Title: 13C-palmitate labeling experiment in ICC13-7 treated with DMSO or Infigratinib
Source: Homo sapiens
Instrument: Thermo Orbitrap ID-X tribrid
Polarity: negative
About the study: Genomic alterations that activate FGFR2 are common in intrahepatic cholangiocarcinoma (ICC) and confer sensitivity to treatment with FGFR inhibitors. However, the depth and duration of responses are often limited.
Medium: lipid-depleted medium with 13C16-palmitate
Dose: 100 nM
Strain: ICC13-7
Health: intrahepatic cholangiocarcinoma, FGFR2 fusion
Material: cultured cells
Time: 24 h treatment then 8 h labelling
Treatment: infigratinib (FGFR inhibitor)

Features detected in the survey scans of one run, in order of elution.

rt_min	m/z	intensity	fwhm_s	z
22.01	156.955	1.1e5	7	-
22.01	400.876	1.0e5	21	-
22.05	440.860	1.1e6	110	-
22.05	378.886	6.3e5	108	-
22.05	401.871	1.8e5	77	-
22.05	453.850	1.3e5	64	-
22.06	165.973	5.1e5	7	-
22.06	100.002	4.5e5	9	1
22.06	134.973	1.7e5	14	-
22.06	175.043	1.4e5	36	1
22.09	272.922	1.2e6	48	-
22.09	336.895	7.2e5	84	-
22.09	356.904	5.3e5	59	1
22.09	484.850	5.2e5	110	1
22.09	140.978	3.0e5	45	-
22.09	367.895	1.9e5	20	-
22.09	250.940	1.4e5	123	-
22.09	156.955	1.1e5	5	-
22.09	364.880	1.0e5	66	-
22.09	613.799	8.4e4	61	-
22.09	95.980	8.3e4	157	-
22.10	162.960	1.0e6	5	1
22.10	144.976	4.4e5	5	1
22.13	440.886	2.8e5	115	-
22.13	526.841	1.2e5	18	-
22.13	182.931	8.7e4	9	-
22.14	165.973	4.7e5	9	1
22.14	160.949	1.9e5	8	-
22.14	138.942	1.7e5	9	-
22.14	116.960	1.6e5	11	-
22.18	162.960	9.5e5	5	-
22.18	188.939	3.2e5	7	-
22.20	314.900	2.3e5	16	-
22.20	182.931	1.5e5	5	-
22.20	178.934	1.0e5	7	-
22.22	144.975	1.3e6	5	1
22.22	162.960	1.3e6	5	1
22.22	100.002	3.5e5	9	1
22.22	138.941	8.2e4	7	-
22.24	156.955	1.2e5	14	-
22.28	408.855	4.0e5	30	-
22.28	100.002	3.7e5	13	-
22.28	116.960	2.4e5	7	1
22.28	134.973	2.0e5	16	-
22.28	178.934	1.8e5	7	-
22.29	166.957	1.6e6	5	1
22.29	162.960	1.3e6	5	1
22.29	165.973	3.8e5	5	-
22.29	138.941	2.4e5	5	-
22.32	76.970	6.0e5	12	-
22.32	116.960	3.0e5	12	1
22.32	428.864	9.1e4	7	-
22.32	94.982	8.3e4	9	-
22.33	162.960	8.4e5	5	1
22.33	165.974	1.1e5	9	1
22.33	116.960	9.2e4	7	1
22.36	244.906	1.4e6	14	-
22.36	397.864	1.8e5	26	-
22.36	386.873	9.9e4	28	-
22.40	355.873	7.2e5	28	1
22.40	206.950	2.6e5	19	-
22.40	628.770	1.8e5	33	-
22.40	175.043	1.7e5	18	-
22.41	162.960	9.7e5	5	-
22.41	160.949	4.8e5	12	1
22.41	116.960	4.8e5	7	-
22.41	138.942	4.7e5	7	1
22.43	375.869	2.7e5	33	1
22.43	522.806	2.6e5	28	-
22.43	500.824	2.0e5	26	-
22.43	562.798	1.2e5	31	-
22.43	302.891	1.1e5	26	-
22.43	344.882	1.0e5	21	-
22.43	456.860	1.0e5	33	-
22.43	156.955	9.7e4	9	-
22.45	162.960	9.0e5	5	1
22.45	166.958	4.1e5	9	-
22.45	116.960	2.4e5	6	-
22.45	160.950	1.4e5	5	1
22.45	165.974	9.4e4	7	-
22.47	416.842	8.6e5	31	-
22.47	116.960	7.2e5	7	-
22.47	350.870	6.2e5	36	-
22.47	138.942	5.7e5	5	1
22.47	160.949	5.6e5	7	1
22.47	456.834	2.5e5	31	-
22.47	166.959	1.9e5	9	-
22.47	394.860	1.6e5	31	-
22.49	100.986	4.4e5	3	1
22.51	310.878	1.3e6	34	1
22.51	116.960	8.2e5	7	-
22.51	138.942	7.2e5	7	-
22.51	76.970	5.8e5	14	-
22.51	363.860	2.3e5	24	-
22.51	100.002	1.7e5	7	-
22.51	134.973	1.6e5	10	-
22.53	160.949	7.2e5	5	1
22.53	138.941	2.7e5	10	-
22.55	182.931	9.1e5	13	-
22.57	116.960	1.2e6	5	-
22.57	160.950	1.6e5	5	1
22.59	220.887	6.7e5	12	-
22.59	372.878	2.0e5	36	-
22.59	538.780	1.2e5	27	-
22.59	516.798	1.1e5	22	-
22.59	100.002	1.1e5	5	-
22.61	160.949	9.8e5	8	-
22.61	138.942	9.8e5	5	1
22.61	162.960	5.0e5	5	-
22.61	188.939	1.0e5	10	-
22.64	116.960	1.4e6	8	-
22.64	178.934	6.0e5	17	-
22.64	288.896	4.3e5	37	-
22.64	432.816	3.0e5	30	1
22.64	366.844	2.1e5	32	-
22.64	166.959	1.5e5	5	-
22.64	140.978	1.4e5	8	-
22.64	134.973	1.2e5	20	-
22.64	371.847	1.1e5	20	1
22.64	266.914	1.0e5	39	-
22.65	175.043	2.5e5	15	-
22.68	116.960	1.6e6	8	-
22.68	105.000	1.2e5	10	-
22.68	472.808	8.9e4	10	-
22.69	116.960	4.0e5	6	-
22.69	118.958	9.5e4	10	-
22.72	122.968	1.5e6	7	-
22.72	138.942	1.3e6	7	1
22.72	220.887	1.1e6	7	1
22.72	160.949	1.1e6	5	1
22.72	178.934	5.4e5	13	-
22.72	206.911	2.4e5	39	-
22.72	72.970	2.3e5	20	-
22.72	166.959	9.4e4	5	-
22.72	200.942	8.3e4	42	-
22.73	116.959	7.3e5	5	-
22.73	160.950	4.6e5	5	1
22.73	138.941	4.4e5	10	1
22.73	100.986	4.3e5	5	-
22.73	162.960	3.6e5	10	-
22.76	166.957	1.6e6	8	-
22.76	260.880	5.6e5	18	-
22.76	326.851	4.5e5	33	1
22.76	140.978	1.1e5	15	-
22.76	388.852	1.1e5	30	-
22.77	160.949	1.1e6	5	1
22.77	122.967	8.1e5	10	1
22.80	94.981	1.6e6	15	1
22.80	144.975	1.4e6	5	1
22.80	76.970	6.3e5	20	-
22.80	448.790	1.1e5	25	-
22.80	282.888	8.2e4	31	-
22.82	138.941	1.3e6	5	-
22.82	122.967	1.3e6	13	1
22.82	116.960	4.8e5	5	-
22.85	160.949	1.0e6	5	-
22.85	304.870	2.3e5	33	1
22.85	154.915	1.2e5	5	-
22.85	342.825	1.1e5	33	-
22.85	320.843	8.5e4	33	-
22.89	94.981	1.5e6	18	-
22.89	162.960	1.2e6	5	-
22.89	144.975	1.1e6	7	-
22.89	122.968	9.0e5	5	1
22.89	178.934	3.7e5	21	-
22.89	222.885	1.4e5	36	-
22.89	154.915	1.3e5	10	-
22.89	236.861	1.2e5	34	-
22.89	276.854	8.3e4	33	-
22.90	116.959	1.6e6	9	1
22.90	138.942	1.1e6	5	-
22.90	160.949	1.0e6	9	1
22.90	122.967	9.8e5	7	1
22.90	144.975	7.7e5	19	-
22.90	166.957	7.1e5	8	-
22.90	175.043	2.9e5	18	-
22.93	162.960	1.0e6	8	-
22.93	144.975	9.6e5	8	-
22.93	166.957	9.5e5	8	-
22.93	72.970	2.9e5	18	-
22.93	198.905	2.2e5	39	-
22.94	122.967	5.4e5	7	1
22.94	138.942	2.9e5	7	-
22.97	138.942	9.8e5	7	-
22.97	188.939	7.9e5	13	-
22.97	122.968	7.1e5	7	-
22.98	166.957	8.2e5	8	-
22.98	116.960	6.3e5	6	1
22.98	122.967	6.1e5	9	-
22.98	160.950	4.4e5	5	1
22.98	162.960	1.3e5	5	-
23.01	94.981	1.4e6	11	-
23.01	182.931	9.3e5	5	-
23.01	138.941	8.8e5	11	-
23.01	76.970	6.1e5	8	-
23.01	78.959	8.3e4	11	-
23.03	160.949	7.4e5	13	-
23.03	162.960	7.1e5	13	-
23.03	122.967	4.8e5	10	-
23.03	175.043	3.4e5	5	-
23.06	154.915	9.2e4	19	-
23.07	116.960	4.9e5	6	1
23.10	116.960	1.5e6	5	1
23.10	94.981	1.5e6	11	-
23.10	182.931	7.8e5	11	-
23.10	138.941	6.8e5	10	1
23.10	76.970	5.9e5	11	-
23.12	122.968	5.9e5	11	-
23.15	166.957	6.1e5	8	-
23.15	188.939	5.1e5	5	-
23.15	156.943	8.7e4	23	-
23.16	175.043	3.5e5	11	1
23.19	94.981	1.5e6	11	-
23.19	116.960	1.4e6	8	-
23.19	160.949	5.0e5	8	1
23.19	116.960	5.0e5	8	-
23.19	122.967	4.5e5	12	-
23.19	162.960	4.3e5	13	-
23.21	122.968	3.8e5	11	-
23.21	160.949	3.4e5	5	1
23.21	138.942	2.0e5	9	-
23.24	76.970	6.2e5	13	-
23.24	144.975	4.8e5	11	-
23.24	166.957	4.7e5	11	-
23.24	188.939	3.6e5	24	-
23.24	178.934	1.3e5	8	-
23.25	116.960	1.2e6	5	1
23.25	122.967	3.6e5	11	1
23.28	94.981	1.5e6	11	-
23.28	160.949	3.9e5	13	-
23.30	138.941	5.3e5	13	-
23.30	116.960	4.6e5	5	1
23.30	122.967	3.5e5	11	1
23.33	94.981	1.5e6	16	-
23.33	76.970	6.3e5	13	-
23.33	175.043	3.6e5	11	1
23.33	156.943	1.1e5	21	-
23.34	116.960	1.0e6	5	-
23.34	122.968	3.7e5	5	-
23.34	138.942	1.5e5	6	-
23.37	144.975	3.7e5	5	-
23.37	160.949	3.4e5	8	1
23.37	162.960	3.3e5	8	-
23.37	178.934	9.4e4	8	-
23.37	116.929	8.9e4	13	-
23.39	116.959	4.2e5	5	-
23.39	160.949	2.9e5	11	1
23.42	116.960	8.4e5	6	-
23.42	144.975	3.8e5	8	-
23.43	122.967	3.7e5	11	-
23.43	160.949	2.7e5	11	1
23.48	138.942	3.1e5	11	-
23.48	116.929	1.2e5	11	-
23.51	94.981	1.6e6	11	-
23.51	204.913	4.5e5	11	-
23.51	182.931	2.7e5	5	-
23.51	162.960	2.5e5	24	-
23.51	105.000	1.3e5	19	-
23.52	100.986	1.6e6	6	-
23.52	116.960	7.4e5	8	-
23.52	175.043	4.0e5	14	1
23.52	166.957	3.4e5	14	-
23.52	122.968	3.0e5	5	-
23.55	144.975	3.7e5	11	-
23.55	96.970	1.1e5	27	-
23.57	160.949	2.3e5	8	1
23.57	100.986	1.9e5	5	-
23.57	175.043	1.5e5	6	1
23.57	156.943	1.2e5	8	-
23.60	116.960	5.6e5	11	-
23.60	175.043	4.1e5	8	-
23.61	100.986	1.5e6	5	-
23.61	116.960	3.0e5	5	-
23.61	122.967	2.9e5	8	-
23.64	212.075	7.3e5	27	-
23.64	90.971	2.8e5	11	-
23.64	78.959	1.6e5	38	-
23.64	116.929	1.4e5	11	-
23.66	122.967	2.8e5	6	1
23.66	138.942	2.0e5	11	-
23.66	160.949	1.9e5	11	-
23.69	100.986	1.4e6	8	-
23.69	76.970	6.5e5	11	-
23.69	166.957	3.2e5	14	-
23.73	116.960	3.9e5	6	-
23.73	188.939	2.4e5	14	1
23.75	175.043	4.4e5	14	-
23.75	144.975	3.3e5	5	-
23.75	100.986	2.3e5	5	-
23.78	76.970	6.8e5	11	-
23.78	182.931	1.2e5	24	-
23.79	122.967	2.6e5	9	-
23.79	156.943	1.4e5	14	1
23.79	138.942	1.1e5	19	-
23.82	100.986	1.4e6	8	-
23.82	116.960	3.1e5	14	-
23.82	204.913	1.8e5	8	-
23.82	116.929	1.7e5	5	1
23.84	144.975	3.1e5	5	-
23.84	175.043	1.8e5	9	1
23.84	160.949	1.5e5	18	-
23.84	166.958	1.1e5	5	-
23.87	76.970	6.6e5	13	-
23.87	162.960	2.0e5	11	-
23.87	116.929	1.5e5	8	-
23.87	105.000	1.3e5	11	-
23.88	100.986	2.5e5	5	1
23.88	122.967	2.4e5	11	-
23.88	116.959	1.8e5	6	-
23.91	76.970	6.5e5	11	-
23.91	175.043	5.0e5	8	1
23.91	144.975	3.1e5	8	-
23.91	116.929	1.9e5	19	-
23.91	156.943	1.3e5	10	-
23.91	105.000	1.2e5	5	-
23.93	100.986	1.4e6	5	1
23.93	166.957	3.0e5	8	-
23.96	175.043	4.7e5	8	-
23.96	122.968	2.5e5	8	-
23.96	188.939	2.2e5	16	-
23.96	204.913	1.5e5	24	-
23.97	116.960	2.5e5	13	-
23.97	162.960	2.4e5	9	-
23.97	194.906	1.1e5	22	-
24.00	100.986	1.3e6	8	-
24.00	90.971	3.2e5	8	-
24.00	144.975	3.0e5	11	1
24.00	166.957	2.6e5	11	-
24.00	105.000	1.2e5	5	-
24.02	100.986	2.5e5	5	-
24.02	116.960	1.4e5	5	-
24.05	76.970	6.6e5	11	-
24.05	156.943	1.5e5	19	1
24.09	175.043	4.9e5	5	1
24.09	90.971	3.4e5	11	-
24.09	116.960	1.8e5	10	-
24.09	105.000	1.2e5	6	-
24.11	144.975	3.2e5	8	-
24.11	175.043	1.9e5	5	1
24.11	160.949	8.1e4	6	-
24.14	100.986	1.5e6	8	-
24.14	212.075	8.1e5	38	-
24.14	166.957	3.5e5	14	-
24.14	188.939	2.5e5	5	-
24.14	162.960	2.1e5	49	1
24.15	175.043	5.2e5	11	1
24.15	122.968	2.4e5	6	-
24.15	116.959	1.1e5	8	-
24.18	100.986	1.2e6	8	-
24.20	116.929	2.1e5	11	-
24.20	144.975	2.1e5	8	-
24.20	122.967	2.0e5	11	-
24.23	100.986	1.2e6	5	-
24.23	90.971	3.6e5	11	-
24.24	144.975	2.6e5	5	-
24.24	122.967	2.1e5	8	-
24.24	116.960	1.4e5	5	-
24.27	76.970	6.7e5	11	-
24.27	188.939	1.6e5	11	-
24.27	172.958	1.1e5	32	-
24.32	100.986	1.1e6	8	-
24.32	175.043	4.8e5	11	1
24.33	100.986	2.5e5	5	-
24.33	144.975	2.4e5	5	-
24.33	175.043	2.0e5	5	-
24.33	194.906	1.3e5	24	-
24.36	212.075	7.8e5	27	-
24.38	175.043	2.1e5	7	-
24.38	144.975	2.0e5	11	-
24.38	122.968	1.8e5	14	-
24.41	100.986	1.1e6	8	-
24.42	175.043	5.0e5	11	1
24.42	122.967	2.7e5	5	1
24.42	144.975	2.5e5	5	-
24.42	166.957	2.4e5	27	-
24.42	116.929	2.0e5	14	-
24.42	188.939	1.5e5	11	-
24.45	90.971	3.8e5	16	-
24.45	78.959	1.7e5	65	-
24.47	122.968	1.8e5	7	1
24.47	116.960	1.1e5	14	-
24.50	116.929	1.9e5	8	-
24.50	156.943	1.4e5	37	-
24.50	194.906	1.3e5	14	-
24.51	144.975	2.7e5	11	1
24.51	172.958	9.8e4	5	-
24.51	116.929	8.5e4	11	-
24.54	100.986	1.2e6	11	-
24.54	76.970	6.5e5	14	-
24.56	166.957	9.8e4	11	-
24.59	122.968	1.1e5	8	-
24.59	116.960	8.7e4	11	-
24.60	175.043	5.1e5	11	-
24.60	116.929	2.0e5	8	-
24.60	122.967	1.7e5	9	-
24.60	194.906	1.4e5	11	-
24.63	166.957	2.0e5	16	-
24.63	188.939	1.3e5	8	-
24.63	172.958	1.0e5	8	-
24.65	100.986	2.6e5	5	1
